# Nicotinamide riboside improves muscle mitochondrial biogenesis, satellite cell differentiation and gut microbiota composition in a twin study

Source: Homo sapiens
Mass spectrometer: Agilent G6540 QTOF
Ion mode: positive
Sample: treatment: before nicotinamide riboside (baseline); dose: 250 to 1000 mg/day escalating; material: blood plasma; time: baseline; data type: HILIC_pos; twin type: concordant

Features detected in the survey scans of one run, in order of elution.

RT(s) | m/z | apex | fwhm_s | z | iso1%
505 | 251.185 | 4.0e2 | 15 | - | -
505 | 276.197 | 8.1e2 | 7 | - | -
506 | 336.323 | 7.3e2 | 24 | - | -
506 | 227.176 | 6.7e2 | 7 | - | -
506 | 168.124 | 6.7e2 | 7 | - | -
506 | 123.055 | 4.8e2 | 15 | - | -
506 | 114.055 | 4.4e2 | 5 | - | -
507 | 675.676 | 4.2e2 | 34 | - | -
508 | 540.446 | 6.9e2 | 34 | - | -
508 | 129.103 | 6.0e2 | 2 | - | -
508 | 271.917 | 5.9e2 | 6 | - | -
508 | 112.039 | 4.8e2 | 10 | - | -
508 | 166.122 | 4.1e2 | 6 | - | -
508 | 199.129 | 6.4e2 | 9 | - | -
508 | 279.159 | 5.6e2 | 13 | - | -
509 | 318.876 | 4.1e2 | 9 | - | -
510 | 211.003 | 4.8e2 | 18 | - | -
511 | 244.189 | 8.7e2 | 3 | - | -
511 | 384.401 | 6.9e2 | 6 | - | -
513 | 152.945 | 4.2e2 | 5 | - | -
514 | 226.180 | 6.5e2 | 2 | - | -
514 | 428.338 | 4.2e2 | 3 | - | -
514 | 235.000 | 1.2e3 | 13 | - | -
514 | 229.198 | 5.2e2 | 15 | - | -
516 | 149.023 | 7.6e2 | 21 | - | -
516 | 346.011 | 6.7e2 | 3 | - | -
516 | 422.330 | 5.4e2 | 6 | - | -
516 | 218.983 | 8.6e2 | 18 | - | -
516 | 225.130 | 6.1e2 | 11 | - | -
516 | 112.039 | 5.7e2 | 15 | - | -
516 | 157.170 | 4.4e2 | 16 | - | -
518 | 614.483 | 7.4e2 | 29 | - | -
518 | 384.404 | 5.6e2 | 5 | - | -
518 | 124.039 | 4.2e2 | 35 | - | -
518 | 364.341 | 5.6e2 | 16 | - | -
519 | 279.156 | 5.3e2 | 8 | - | -
519 | 323.932 | 4.4e2 | 9 | - | -
520 | 199.131 | 7.1e2 | 4 | - | -
520 | 129.102 | 6.8e2 | 7 | - | -
520 | 139.050 | 5.1e2 | 3 | - | -
520 | 428.339 | 4.3e2 | 8 | - | -
521 | 512.413 | 7.2e2 | 15 | - | -
521 | 393.290 | 6.5e2 | 7 | - | -
521 | 275.931 | 4.5e2 | 5 | - | -
521 | 150.114 | 4.5e2 | 6 | - | -
521 | 664.457 | 8.0e2 | 31 | - | -
521 | 452.394 | 6.4e2 | 15 | - | -
521 | 322.285 | 4.5e2 | 5 | - | -
521 | 111.055 | 4.2e2 | 13 | - | -
523 | 527.434 | 4.3e2 | 43 | - | -
524 | 437.346 | 6.5e2 | 33 | - | -
524 | 193.973 | 6.3e2 | 10 | - | -
524 | 139.049 | 4.6e2 | 6 | - | -
524 | 340.349 | 4.3e2 | 9 | - | -
524 | 483.405 | 4.3e2 | 9 | - | -
524 | 177.957 | 6.7e2 | 10 | - | -
524 | 308.293 | 4.7e2 | 15 | - | -
525 | 570.457 | 7.9e2 | 42 | - | -
525 | 123.055 | 5.7e2 | 16 | - | -
526 | 239.084 | 4.5e2 | 4 | - | -
527 | 237.232 | 6.5e2 | 59 | - | -
528 | 408.369 | 6.7e2 | 14 | - | -
528 | 225.132 | 6.6e2 | 9 | - | -
529 | 395.167 | 4.2e2 | 9 | - | -
529 | 104.071 | 9.8e2 | 4 | - | -
530 | 226.156 | 6.6e2 | 8 | - | -
530 | 323.928 | 5.2e2 | 6 | - | -
532 | 244.191 | 9.6e2 | 9 | - | -
532 | 496.421 | 6.6e2 | 12 | - | -
532 | 137.070 | 6.7e2 | 11 | - | -
532 | 413.265 | 4.2e2 | 9 | - | -
533 | 512.419 | 5.6e2 | 6 | - | -
533 | 145.075 | 5.4e2 | 28 | - | -
533 | 358.369 | 5.2e2 | 9 | - | -
533 | 199.133 | 7.0e2 | 12 | - | -
534 | 211.002 | 5.4e2 | 10 | - | -
534 | 90.935 | 4.5e2 | 15 | - | -
534 | 181.134 | 4.1e2 | 9 | - | -
535 | 316.322 | 5.4e2 | 28 | - | -
535 | 679.512 | 4.2e2 | 16 | - | -
535 | 312.325 | 4.1e2 | 16 | - | -
535 | 195.186 | 4.6e2 | 7 | - | -
535 | 111.055 | 4.1e2 | 12 | - | -
536 | 157.132 | 4.8e2 | 9 | - | -
536 | 346.008 | 4.3e2 | 9 | - | -
536 | 369.383 | 4.1e2 | 4 | - | -
536 | 165.111 | 5.6e2 | 37 | - | -
536 | 177.959 | 4.8e2 | 10 | - | -
536 | 428.337 | 4.6e2 | 9 | - | -
536 | 413.268 | 4.5e2 | 25 | - | -
539 | 325.201 | 4.7e2 | 18 | - | -
540 | 208.135 | 6.9e2 | 20 | - | -
540 | 279.160 | 6.8e2 | 20 | - | -
540 | 380.338 | 6.5e2 | 16 | - | -
540 | 225.130 | 8.0e2 | 6 | - | -
540 | 136.112 | 7.4e2 | 12 | - | -
540 | 424.363 | 6.7e2 | 18 | - | -
540 | 428.382 | 4.5e2 | 9 | - | -
541 | 212.143 | 5.3e2 | 23 | - | -
541 | 199.129 | 4.4e2 | 5 | - | -
542 | 540.448 | 4.2e2 | 7 | - | -
542 | 308.293 | 4.2e2 | 10 | - | -
543 | 123.086 | 6.2e2 | 7 | - | -
544 | 437.345 | 8.8e2 | 9 | - | -
544 | 452.393 | 6.5e2 | 13 | - | -
544 | 145.985 | 5.5e2 | 29 | - | -
544 | 142.097 | 6.4e2 | 4 | - | -
544 | 419.318 | 4.3e2 | 4 | - | -
544 | 358.091 | 4.0e2 | 9 | - | -
545 | 139.123 | 9.1e2 | 12 | - | -
545 | 276.195 | 7.5e2 | 58 | - | -
546 | 143.117 | 6.2e2 | 13 | - | -
546 | 136.931 | 7.3e2 | 6 | - | -
546 | 226.159 | 6.6e2 | 7 | - | -
547 | 229.199 | 5.5e2 | 15 | - | -
547 | 393.288 | 5.2e2 | 7 | - | -
547 | 565.567 | 4.1e2 | 16 | - | -
548 | 235.093 | 6.2e2 | 7 | - | -
548 | 193.974 | 5.9e2 | 23 | - | -
548 | 272.231 | 4.6e2 | 6 | - | -
548 | 540.447 | 4.0e2 | 9 | - | -
549 | 225.131 | 5.6e2 | 5 | - | -
549 | 369.385 | 4.1e2 | 9 | - | -
549 | 565.562 | 5.6e2 | 7 | - | -
550 | 196.146 | 5.0e2 | 4 | - | -
550 | 708.515 | 4.8e2 | 5 | - | -
551 | 336.324 | 8.7e2 | 12 | - | -
551 | 139.050 | 6.9e2 | 14 | - | -
551 | 203.064 | 6.2e2 | 21 | - | -
551 | 428.337 | 5.0e2 | 15 | - | -
552 | 136.112 | 7.2e2 | 10 | - | -
552 | 151.036 | 5.6e2 | 10 | - | -
552 | 273.255 | 5.0e2 | 7 | - | -
552 | 239.082 | 4.8e2 | 18 | - | -
552 | 675.669 | 4.0e2 | 4 | - | -
553 | 322.286 | 5.7e2 | 4 | - | -
554 | 312.363 | 5.6e2 | 23 | - | -
554 | 182.985 | 9.9e2 | 39 | - | -
555 | 199.129 | 5.1e2 | 10 | - | -
555 | 218.984 | 7.6e2 | 5 | - | -
555 | 325.200 | 5.3e2 | 11 | - | -
555 | 152.947 | 5.2e2 | 9 | - | -
555 | 123.055 | 4.7e2 | 15 | - | -
556 | 336.320 | 5.1e2 | 6 | - | -
557 | 393.291 | 5.0e2 | 24 | - | -
557 | 123.084 | 8.7e2 | 23 | - | -
557 | 614.483 | 6.0e2 | 17 | - | -
557 | 675.675 | 4.9e2 | 48 | - | -
558 | 132.102 | 1.0e3 | 10 | - | -
558 | 193.142 | 7.6e2 | 22 | - | -
558 | 177.957 | 6.0e2 | 17 | - | -
558 | 124.039 | 4.3e2 | 10 | - | -
558 | 284.295 | 7.1e2 | 15 | - | -
558 | 226.179 | 5.4e2 | 4 | - | -
558 | 103.050 | 5.2e2 | 11 | - | -
558 | 483.408 | 4.7e2 | 5 | - | -
558 | 90.935 | 4.5e2 | 9 | - | -
559 | 279.158 | 6.7e2 | 20 | - | -
560 | 570.460 | 7.5e2 | 18 | - | -
562 | 157.134 | 4.1e2 | 15 | - | -
562 | 226.182 | 4.8e2 | 5 | - | -
563 | 225.132 | 6.7e2 | 15 | - | -
563 | 384.402 | 7.0e2 | 21 | - | -
563 | 565.567 | 4.9e2 | 3 | - | -
564 | 195.187 | 4.3e2 | 4 | - | -
565 | 193.144 | 7.7e2 | 16 | - | -
565 | 211.088 | 4.8e2 | 5 | - | -
565 | 408.369 | 6.3e2 | 19 | - | -
566 | 84.959 | 5.9e2 | 13 | - | -
566 | 428.340 | 5.1e2 | 12 | - | -
566 | 282.905 | 4.2e2 | 8 | - | -
567 | 199.133 | 6.8e2 | 5 | - | -
567 | 218.983 | 5.8e2 | 14 | - | -
567 | 235.092 | 5.5e2 | 6 | - | -
568 | 272.230 | 4.7e2 | 8 | - | -
568 | 239.081 | 4.3e2 | 13 | - | -
568 | 177.957 | 6.2e2 | 16 | - | -
568 | 413.266 | 5.4e2 | 7 | - | -
569 | 152.118 | 1.0e3 | 12 | - | -
569 | 123.055 | 5.3e2 | 18 | - | -
569 | 156.113 | 4.3e2 | 4 | - | -
569 | 226.159 | 5.2e2 | 10 | - | -
570 | 136.112 | 8.6e2 | 3 | - | -
570 | 350.326 | 6.1e2 | 12 | - | -
570 | 166.120 | 4.0e2 | 7 | - | -
571 | 526.432 | 8.6e2 | 26 | - | -
571 | 193.141 | 5.8e2 | 6 | - | -
571 | 556.437 | 4.1e2 | 13 | - | -
572 | 496.421 | 5.8e2 | 47 | - | -
572 | 428.337 | 4.6e2 | 12 | - | -
573 | 266.223 | 4.4e2 | 7 | - | -
573 | 113.132 | 5.2e2 | 12 | - | -
573 | 229.199 | 4.8e2 | 20 | - | -
573 | 243.288 | 4.8e2 | 21 | - | -
574 | 600.469 | 4.7e2 | 9 | - | -
574 | 203.064 | 4.6e2 | 16 | - | -
574 | 90.935 | 4.0e2 | 11 | - | -
575 | 193.929 | 5.1e2 | 10 | - | -
575 | 325.206 | 4.1e2 | 6 | - | -
576 | 468.389 | 8.0e2 | 27 | - | -
576 | 124.039 | 7.2e2 | 9 | - | -
576 | 111.056 | 4.5e2 | 12 | - | -
577 | 199.130 | 8.1e2 | 6 | - | -
577 | 199.144 | 6.2e2 | 6 | - | -
577 | 225.131 | 6.1e2 | 10 | - | -
577 | 226.159 | 5.0e2 | 9 | - | -
577 | 227.177 | 4.5e2 | 7 | - | -
577 | 439.382 | 4.2e2 | 3 | - | -
577 | 512.414 | 6.3e2 | 13 | - | -
579 | 276.196 | 7.3e2 | 20 | - | -
580 | 182.985 | 1.2e3 | 29 | - | -
581 | 408.366 | 7.6e2 | 4 | - | -
581 | 195.185 | 4.9e2 | 14 | - | -
582 | 708.510 | 6.3e2 | 38 | - | -
582 | 312.362 | 6.2e2 | 11 | - | -
582 | 468.387 | 5.2e2 | 7 | - | -
583 | 266.222 | 4.4e2 | 9 | - | -
584 | 172.956 | 6.2e2 | 7 | - | -
584 | 237.232 | 5.5e2 | 8 | - | -
584 | 350.325 | 5.5e2 | 9 | - | -
584 | 226.183 | 4.7e2 | 8 | - | -
584 | 225.134 | 4.7e2 | 4 | - | -
584 | 393.289 | 4.4e2 | 4 | - | -
585 | 428.336 | 6.1e2 | 37 | - | -
585 | 199.128 | 5.7e2 | 7 | - | -
585 | 284.294 | 4.3e2 | 8 | - | -
585 | 146.080 | 4.1e2 | 4 | - | -
585 | 340.348 | 4.7e2 | 5 | - | -
587 | 112.039 | 6.7e2 | 20 | - | -
587 | 199.132 | 5.6e2 | 7 | - | -
587 | 227.176 | 5.0e2 | 4 | - | -
588 | 203.062 | 5.2e2 | 4 | - | -
588 | 295.212 | 4.3e2 | 2 | - | -
588 | 239.150 | 6.4e2 | 17 | - | -
588 | 310.309 | 6.1e2 | 3 | - | -
588 | 380.336 | 4.8e2 | 14 | - | -
588 | 540.443 | 4.2e2 | 10 | - | -
588 | 195.185 | 4.0e2 | 9 | - | -
589 | 218.983 | 6.8e2 | 9 | - | -
589 | 325.200 | 5.2e2 | 18 | - | -
589 | 166.123 | 5.1e2 | 7 | - | -
589 | 422.328 | 4.5e2 | 23 | - | -
590 | 279.159 | 6.3e2 | 28 | - | -
590 | 243.289 | 5.3e2 | 7 | - | -
590 | 556.440 | 5.2e2 | 6 | - | -
590 | 273.252 | 4.3e2 | 6 | - | -
591 | 142.097 | 7.1e2 | 29 | - | -
591 | 526.433 | 6.0e2 | 18 | - | -
591 | 114.055 | 4.1e2 | 4 | - | -
593 | 123.054 | 7.1e2 | 12 | - | -
593 | 675.674 | 5.8e2 | 7 | - | -
593 | 145.985 | 5.2e2 | 12 | - | -
593 | 295.213 | 4.0e2 | 4 | - | -
593 | 336.324 | 6.6e2 | 64 | - | -
593 | 424.363 | 5.1e2 | 9 | - | -
593 | 393.292 | 4.2e2 | 9 | - | -
594 | 208.134 | 7.6e2 | 28 | - | -
594 | 310.312 | 6.3e2 | 6 | - | -
594 | 364.340 | 4.8e2 | 13 | - | -
594 | 350.328 | 4.7e2 | 8 | - | -
595 | 225.133 | 6.2e2 | 7 | - | -
595 | 227.171 | 5.0e2 | 6 | - | -
595 | 413.267 | 4.4e2 | 10 | - | -
596 | 923.012 | 1.5e3 | 81 | - | -
596 | 310.309 | 5.3e2 | 9 | - | -
596 | 408.368 | 5.2e2 | 15 | - | -
596 | 237.233 | 5.2e2 | 16 | - | -
596 | 111.055 | 4.2e2 | 6 | - | -
596 | 214.254 | 5.0e2 | 6 | - | -
597 | 340.350 | 5.1e2 | 10 | - | -
598 | 193.973 | 4.3e2 | 9 | - | -
598 | 128.080 | 4.1e2 | 6 | - | -
598 | 214.179 | 4.0e2 | 2 | - | -
599 | 139.123 | 7.5e2 | 16 | - | -
599 | 364.340 | 4.1e2 | 9 | - | -
599 | 565.566 | 4.1e2 | 32 | - | -
599 | 203.064 | 5.7e2 | 14 | - | -
599 | 675.670 | 4.1e2 | 4 | - | -
600 | 256.177 | 6.8e2 | 4 | - | -
600 | 208.132 | 6.5e2 | 5 | - | -
601 | 165.112 | 7.0e2 | 7 | - | -
601 | 316.320 | 4.4e2 | 15 | - | -
601 | 103.049 | 5.4e2 | 8 | - | -
601 | 227.172 | 5.3e2 | 8 | - | -
601 | 195.185 | 4.8e2 | 5 | - | -
601 | 234.956 | 4.5e2 | 5 | - | -
602 | 199.130 | 5.7e2 | 6 | - | -
602 | 279.161 | 5.3e2 | 7 | - | -
604 | 222.113 | 1.1e3 | 13 | - | -
604 | 393.290 | 4.2e2 | 6 | - | -
604 | 229.199 | 5.9e2 | 4 | - | -
605 | 422.324 | 5.2e2 | 6 | - | -
605 | 294.205 | 4.0e2 | 8 | - | -
606 | 149.023 | 1.0e3 | 20 | - | -
606 | 526.431 | 6.2e2 | 10 | - | -
606 | 512.415 | 6.0e2 | 16 | - | -
606 | 110.059 | 4.5e2 | 7 | - | -
606 | 145.985 | 6.4e2 | 2 | - | -
606 | 123.086 | 5.8e2 | 4 | - | -
607 | 225.129 | 5.9e2 | 7 | - | -
607 | 227.176 | 5.3e2 | 11 | - | -
607 | 223.155 | 7.0e2 | 12 | - | -
607 | 199.144 | 5.9e2 | 12 | - | -
608 | 212.146 | 6.4e2 | 14 | - | -
608 | 235.002 | 5.4e2 | 21 | - | -
608 | 239.083 | 5.4e2 | 15 | - | -
608 | 350.326 | 4.8e2 | 13 | - | -
609 | 132.102 | 1.2e3 | 3 | - | -
609 | 237.171 | 8.2e2 | 12 | - | -
609 | 143.118 | 6.6e2 | 6 | - | -
609 | 273.254 | 5.0e2 | 6 | - | -
609 | 146.080 | 4.7e2 | 4 | - | -
610 | 237.232 | 5.3e2 | 8 | - | -
610 | 113.133 | 5.2e2 | 16 | - | -
610 | 193.929 | 4.4e2 | 9 | - | -
610 | 64.016 | 9.2e2 | 5 | - | -
610 | 226.178 | 5.0e2 | 28 | - | -
611 | 182.137 | 4.4e2 | 10 | - | -
612 | 380.337 | 6.0e2 | 6 | - | -
612 | 196.127 | 5.8e2 | 7 | - | -
612 | 195.184 | 5.5e2 | 5 | - | -
613 | 225.130 | 8.4e2 | 10 | - | -
613 | 139.050 | 5.5e2 | 38 | - | -
613 | 124.039 | 4.8e2 | 20 | - | -
613 | 394.351 | 7.3e2 | 13 | - | -
613 | 157.133 | 5.8e2 | 10 | - | -
613 | 422.325 | 4.0e2 | 14 | - | -
614 | 199.130 | 6.4e2 | 4 | - | -
614 | 675.673 | 4.4e2 | 14 | - | -
615 | 223.153 | 7.9e2 | 7 | - | -
615 | 84.959 | 4.4e2 | 7 | - | -
615 | 340.350 | 4.4e2 | 20 | - | -
616 | 223.116 | 4.3e2 | 6 | - | -
616 | 496.417 | 4.1e2 | 12 | - | -
617 | 229.199 | 5.6e2 | 5 | - | -
618 | 123.085 | 6.6e2 | 35 | - | -
618 | 214.253 | 5.8e2 | 6 | - | -
618 | 482.401 | 5.8e2 | 5 | - | -
618 | 111.055 | 5.4e2 | 7 | - | -
618 | 227.171 | 5.1e2 | 5 | - | -
618 | 393.289 | 4.3e2 | 7 | - | -
619 | 196.126 | 7.7e2 | 14 | - | -
619 | 169.094 | 4.2e2 | 9 | - | -
620 | 309.225 | 7.7e2 | 7 | - | -
620 | 196.152 | 6.3e2 | 11 | - | -
620 | 394.165 | 1.2e3 | 37 | - | -
620 | 350.326 | 5.9e2 | 18 | - | -
621 | 199.139 | 5.2e2 | 6 | - | -
621 | 119.089 | 1.2e3 | 8 | - | -
622 | 526.429 | 6.4e2 | 14 | 1 | 40
623 | 325.202 | 6.8e2 | 10 | - | -
623 | 142.096 | 8.1e2 | 3 | - | -
623 | 322.285 | 5.3e2 | 20 | - | -
623 | 152.100 | 5.2e2 | 32 | - | -
624 | 89.059 | 5.7e2 | 9 | - | -
624 | 199.130 | 7.1e2 | 10 | - | -
624 | 419.315 | 5.0e2 | 12 | - | -
626 | 272.233 | 5.6e2 | 13 | - | -
626 | 336.320 | 6.7e2 | 14 | - | -
626 | 512.412 | 5.2e2 | 4 | - | -
626 | 161.071 | 5.1e2 | 18 | - | -
627 | 392.288 | 2.4e3 | 75 | - | -
628 | 316.321 | 5.0e2 | 6 | - | -
628 | 172.956 | 4.8e2 | 10 | - | -
628 | 225.132 | 6.7e2 | 10 | - | -
629 | 165.112 | 1.1e3 | 6 | - | -
629 | 208.133 | 6.7e2 | 19 | - | -
629 | 178.121 | 4.8e2 | 6 | - | -
630 | 312.240 | 4.2e2 | 9 | - | -
631 | 436.342 | 2.8e3 | 115 | - | -
631 | 193.143 | 1.4e3 | 16 | - | -
632 | 227.178 | 5.6e2 | 6 | - | -
632 | 123.055 | 4.2e2 | 4 | - | -
632 | 141.958 | 1.1e3 | 6 | - | -
632 | 152.118 | 1.1e3 | 27 | - | -
633 | 123.083 | 6.7e2 | 5 | - | -
633 | 316.321 | 4.8e2 | 4 | - | -
634 | 298.221 | 5.5e2 | 14 | - | -
634 | 111.055 | 5.1e2 | 8 | - | -
634 | 237.232 | 7.0e2 | 8 | - | -
634 | 256.177 | 6.6e2 | 9 | - | -
634 | 199.143 | 6.4e2 | 5 | - | -
635 | 384.401 | 8.5e2 | 9 | - | -
635 | 203.061 | 4.7e2 | 8 | - | -
635 | 209.103 | 4.1e2 | 10 | - | -
635 | 435.321 | 1.1e3 | 73 | - | -
635 | 279.158 | 6.2e2 | 17 | - | -
636 | 168.123 | 2.0e3 | 27 | 1 | 19
636 | 437.345 | 9.7e2 | 62 | - | -
636 | 393.293 | 4.7e2 | 17 | - | -
636 | 312.236 | 4.2e2 | 10 | - | -
637 | 223.117 | 4.5e2 | 9 | - | -
637 | 239.080 | 6.5e2 | 2 | - | -
637 | 240.180 | 5.0e2 | 11 | - | -
637 | 273.254 | 4.6e2 | 14 | - | -
638 | 212.147 | 1.3e3 | 16 | - | -
638 | 369.382 | 4.3e2 | 17 | - | -
639 | 383.399 | 2.5e3 | 86 | - | -
639 | 336.324 | 7.7e2 | 10 | - | -
639 | 309.228 | 7.5e2 | 23 | - | -
